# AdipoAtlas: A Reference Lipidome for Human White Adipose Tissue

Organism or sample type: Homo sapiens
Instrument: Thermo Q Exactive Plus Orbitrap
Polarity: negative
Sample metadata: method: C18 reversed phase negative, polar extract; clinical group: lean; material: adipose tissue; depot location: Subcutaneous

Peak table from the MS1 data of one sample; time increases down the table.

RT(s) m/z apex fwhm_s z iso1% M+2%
1724 164.842 7.2e4 6 - - -
1728 164.842 5.8e4 2 - - -
1732 164.842 5.2e4 4 - - -
1741 167.836 8.5e4 187 - - -
1756 169.833 7.2e4 154 - - -
1760 198.803 7.4e4 3 - - -
1762 198.803 8.4e4 13 - - -
1777 198.803 6.3e4 9 - - -
1787 198.803 6.3e4 12 - - -
1796 198.803 4.9e4 6 - - -
1799 150.983 2.8e5 94 - - -
1803 198.803 4.9e4 7 - - -
1809 198.803 4.3e4 10 - - -
1814 198.803 4.2e4 18 - - -
1831 198.803 4.0e4 11 - - -
1839 198.803 3.8e4 10 - - -
1853 198.803 3.6e4 4 - - -
1866 198.803 3.6e4 5 - - -
1874 198.803 4.4e4 9 - - -
1879 198.803 3.6e4 3 - - -
